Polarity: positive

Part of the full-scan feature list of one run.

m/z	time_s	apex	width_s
890.504	47	2.9e2	2
550.689	47	2.6e2	2
542.730	48	6.2e2	3
458.769	48	5.8e2	3
544.729	48	3.9e2	3
124.924	48	2.0e2	3
251.029	48	1.9e3	3
418.953	48	2.5e2	3
622.630	48	2.1e2	2
706.599	48	2.0e2	2
208.973	49	7.8e2	2
112.896	49	5.0e2	2
253.031	49	3.6e2	2
334.993	49	3.0e2	2
114.894	49	2.8e2	2
222.988	49	1.5e3	3
213.073	49	1.1e3	3
196.050	49	2.2e2	2
175.113	50	3.1e3	3
323.940	50	4.7e2	2
176.123	50	4.6e2	3
185.033	50	5.7e2	3
139.915	50	4.2e2	2
341.818	50	3.9e2	2
543.721	50	3.7e2	2
442.767	50	3.3e2	2
545.717	50	2.0e2	2
258.110	51	2.5e2	4
104.099	51	6.5e2	3
219.026	52	3.1e2	4
214.059	52	4.5e2	2
159.076	52	2.9e2	3
455.113	53	1.4e3	3
353.083	54	4.1e2	2
517.010	54	2.8e2	3
323.075	54	2.0e2	2
458.185	55	1.1e3	2
147.075	55	7.1e2	7
148.061	55	4.5e2	6
117.072	55	2.5e2	2
381.069	55	3.2e3	5
244.091	55	8.0e2	3
382.080	55	8.0e2	4
723.197	55	7.8e2	3
543.131	55	6.6e2	3
490.179	55	6.3e2	4
383.080	55	6.2e2	5
1065.317	55	4.1e2	2
448.167	55	3.8e2	3
482.106	55	3.7e2	2
489.194	55	3.4e2	2
783.219	55	3.4e2	2
343.124	55	2.5e2	3
127.040	55	2.4e2	3
279.046	55	1.9e2	2
261.036	55	1.9e2	4
145.050	55	1.8e2	3
476.164	55	1.6e2	3
650.209	56	4.1e2	3
664.120	56	3.5e2	3
613.161	56	2.7e2	3
318.041	56	2.0e2	5
310.091	56	2.1e2	5
308.083	57	1.9e3	6
309.095	57	4.0e2	5
179.049	57	1.8e2	7
263.015	57	3.1e2	10
346.045	58	7.1e2	5
118.087	58	1.8e2	4
104.105	58	3.1e2	12
277.034	58	1.7e2	7
177.040	75	1.7e2	4
118.085	80	2.9e2	2
130.086	81	2.2e2	4
150.058	86	1.6e2	8
179.047	89	5.2e2	8
615.176	89	2.4e2	5
308.517	89	2.3e2	4
308.074	89	2.2e3	8
309.095	89	7.3e2	9
310.088	89	4.2e2	9
233.059	89	2.1e2	9
974.214	90	1.7e2	5
664.116	91	2.5e2	4
482.107	92	4.3e2	7
118.032	98	2.0e2	7
332.133	111	6.1e2	4
307.076	113	7.0e2	3
613.160	113	6.5e2	3
308.084	113	2.1e2	4
307.581	113	2.1e2	4
484.115	114	2.9e2	4
182.081	114	2.3e2	6
132.100	118	3.3e2	5
121.064	121	2.4e2	6
147.048	122	1.6e2	4
132.100	123	3.8e2	4
347.011	128	1.9e2	5
427.976	128	1.7e2	5
332.056	129	1.8e2	12
133.052	133	3.3e2	8
667.153	133	3.2e3	6
294.097	133	3.1e3	7
132.040	133	1.9e3	9
374.054	133	9.4e2	7
747.111	133	9.1e2	6
1040.207	133	7.5e2	6
1413.264	133	3.3e2	5
1120.164	133	3.3e2	5
1786.317	133	1.7e2	5
960.249	134	3.8e2	6
132.328	134	3.5e2	6
134.045	134	3.1e2	7
132.380	134	2.3e2	5
1094.125	135	2.8e2	9
347.011	138	2.1e2	5
538.125	139	1.2e3	4
224.078	142	2.5e2	3
386.129	142	2.1e2	4
146.061	142	1.8e2	4
226.062	144	1.3e3	2
209.042	144	5.8e2	3
180.064	144	3.9e2	3
227.075	144	2.7e2	2
568.169	144	1.8e2	3
210.070	145	9.2e2	3
164.068	145	4.3e2	3
530.152	145	1.8e2	3
514.153	146	3.4e2	2
192.065	146	2.8e2	3
381.000	151	2.4e2	7
432.004	151	2.0e2	8
522.112	152	4.2e2	4
461.964	152	2.8e2	7
735.127	152	2.7e2	4
310.073	152	1.0e3	4
328.086	152	7.3e2	5
166.035	152	4.6e2	5
118.031	152	4.5e2	5
148.024	152	3.1e2	6
311.081	152	2.1e2	5
166.082	154	7.0e2	3
120.078	154	5.4e2	3
485.211	154	1.9e2	3
236.132	154	1.7e2	3
371.003	158	1.9e2	3
384.114	158	3.9e2	3
155.033	158	2.5e2	4
1002.165	158	1.7e2	3
369.996	159	2.5e2	5
125.022	164	3.1e2	4
879.248	169	5.2e2	2
534.022	169	4.3e2	4
793.107	169	2.7e2	3
1012.113	169	1.9e2	4
400.141	169	1.9e3	3
188.108	169	6.0e2	4
239.096	169	2.9e2	3
240.091	169	2.5e2	3
367.124	169	2.4e2	3
170.100	169	2.3e2	3
453.057	169	2.2e2	5
1012.122	169	1.9e2	4
959.202	169	1.8e2	3
192.138	174	6.8e2	3
146.063	175	3.8e2	3
361.027	175	1.7e2	3
180.051	184	4.3e2	4
446.017	184	2.4e2	4
475.981	184	2.3e2	4
536.134	184	1.9e2	3
342.103	185	4.9e2	3
324.092	185	2.9e2	3
395.014	185	2.5e2	4
162.040	185	2.2e2	3
132.047	185	1.7e2	4
250.146	189	2.0e2	2
191.032	193	4.8e2	3
188.068	194	5.7e2	3
205.096	194	3.0e2	3
594.203	195	2.3e2	13
432.149	198	3.3e2	16
270.097	198	3.1e2	6
925.264	199	3.1e2	3
1040.146	199	2.9e2	3
548.036	199	2.9e2	6
467.073	199	2.7e2	5
1011.191	199	2.3e2	4
907.276	200	7.2e3	3
414.147	200	4.5e3	2
987.236	200	1.9e3	3
253.111	200	9.7e2	3
254.107	200	7.1e2	3
252.492	200	3.6e2	3
1041.155	200	3.4e2	4
745.223	200	3.0e2	4
252.566	200	2.9e2	2
138.127	200	1.9e2	3
1533.268	200	1.9e2	2
415.166	200	1.5e3	3
